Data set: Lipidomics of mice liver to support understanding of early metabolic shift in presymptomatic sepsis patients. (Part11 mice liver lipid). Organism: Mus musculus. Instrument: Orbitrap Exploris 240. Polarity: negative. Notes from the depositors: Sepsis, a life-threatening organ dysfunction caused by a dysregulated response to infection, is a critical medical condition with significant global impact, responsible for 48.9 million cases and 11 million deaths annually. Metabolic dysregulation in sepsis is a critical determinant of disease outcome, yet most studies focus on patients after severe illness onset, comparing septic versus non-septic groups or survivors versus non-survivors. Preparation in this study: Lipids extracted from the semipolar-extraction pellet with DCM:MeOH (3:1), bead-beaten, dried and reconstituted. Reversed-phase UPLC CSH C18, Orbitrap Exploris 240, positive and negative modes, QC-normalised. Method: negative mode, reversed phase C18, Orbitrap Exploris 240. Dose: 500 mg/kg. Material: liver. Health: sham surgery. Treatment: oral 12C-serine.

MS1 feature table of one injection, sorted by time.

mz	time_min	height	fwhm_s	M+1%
343.994	6.63	2.1e5	6	-
519.327	6.63	1.6e5	6	-
297.153	6.63	1.6e5	5	-
778.515	6.63	1.3e5	3	-
242.943	6.65	6.5e5	7	-
590.333	6.65	6.4e5	7	-
597.304	6.65	5.9e5	6	42
421.226	6.65	4.5e5	5	-
440.889	6.65	4.3e5	13	-
288.936	6.65	4.0e5	7	-
887.671	6.65	4.0e5	5	-
310.931	6.65	3.6e5	6	-
545.346	6.65	3.2e5	5	-
372.901	6.65	3.1e5	5	-
311.169	6.65	3.1e5	6	-
486.280	6.65	3.1e5	4	45
530.269	6.65	2.7e5	4	32
531.350	6.65	2.6e5	4	-
514.276	6.65	2.3e5	5	42
955.121	6.65	2.3e5	10	-
570.845	6.65	2.2e5	6	-
485.273	6.65	2.1e5	4	-
248.900	6.65	1.7e5	5	-
544.350	6.65	1.6e5	5	-
638.834	6.65	1.6e5	4	-
869.184	6.65	1.5e5	7	59
529.279	6.65	1.4e5	4	-
576.864	6.65	1.4e5	4	-
222.028	6.65	1.3e5	6	-
378.918	6.66	2.6e5	5	-
248.960	6.66	2.4e5	5	-
502.859	6.66	1.9e5	5	-
226.966	6.66	1.7e5	5	-
868.187	6.67	1.4e5	5	-
208.977	6.68	1.8e5	8	-
221.842	6.68	1.5e5	6	-
306.937	6.68	1.5e5	8	-
1095.219	6.68	1.3e5	6	105
249.978	6.69	1.1e6	3	-
235.926	6.69	8.4e5	3	-
828.094	6.69	6.7e5	3	71
352.853	6.69	5.9e5	5	-
239.949	6.69	5.3e5	3	-
225.897	6.69	3.8e5	3	-
231.932	6.69	2.7e5	5	-
219.845	6.69	2.5e5	7	-
205.988	6.69	2.1e5	3	-
227.894	6.69	1.5e5	3	-
274.960	6.69	1.4e5	6	-
207.837	6.69	1.4e5	5	-
241.946	6.69	1.3e5	6	-
229.874	6.69	1.3e5	6	-
953.123	6.71	2.3e5	11	-
799.142	6.71	2.2e5	3	62
228.960	6.71	1.9e5	8	-
877.523	6.72	1.3e5	5	-
987.538	6.73	4.3e5	14	-
976.131	6.73	2.7e5	14	87
1055.534	6.73	2.6e5	5	49
1041.485	6.73	1.6e5	12	-
224.028	6.73	1.4e5	15	-
945.157	6.73	1.4e5	7	-
315.075	6.73	1.4e5	12	-
932.144	6.73	1.4e5	7	-
225.025	6.73	1.3e5	10	-
979.131	6.73	1.2e5	10	-
313.078	6.74	9.4e5	14	-
935.529	6.74	3.3e5	13	-
712.491	6.74	3.1e5	8	41
1000.489	6.74	1.4e5	9	-
1032.527	6.74	1.4e5	12	-
655.067	6.75	3.3e5	6	54
491.359	6.75	3.2e5	18	-
863.162	6.75	2.8e5	8	-
843.533	6.75	2.4e5	12	-
745.116	6.75	2.2e5	6	-
743.138	6.75	1.8e5	12	67
241.056	6.75	1.8e5	12	-
387.097	6.75	1.5e5	12	-
445.084	6.75	1.5e5	9	-
223.028	6.76	9.8e5	18	-
982.524	6.76	4.5e5	12	-
746.119	6.76	2.3e5	5	59
988.542	6.76	1.6e5	12	-
461.116	6.76	1.5e5	7	-
465.247	6.76	1.4e5	22	-
803.194	6.78	5.0e5	8	69
806.196	6.78	1.7e5	6	-
790.543	6.78	1.5e5	11	-
212.644	6.78	1.4e5	7	-
909.551	6.79	4.4e5	8	52
240.059	6.79	2.1e5	14	-
791.539	6.79	1.5e5	8	-
1037.493	6.79	1.5e5	10	-
494.245	6.80	3.2e5	30	-
314.079	6.80	2.2e5	15	-
978.131	6.80	1.9e5	14	-
372.066	6.80	1.7e5	10	-
801.126	6.81	6.1e5	8	79
934.521	6.81	5.1e5	11	-
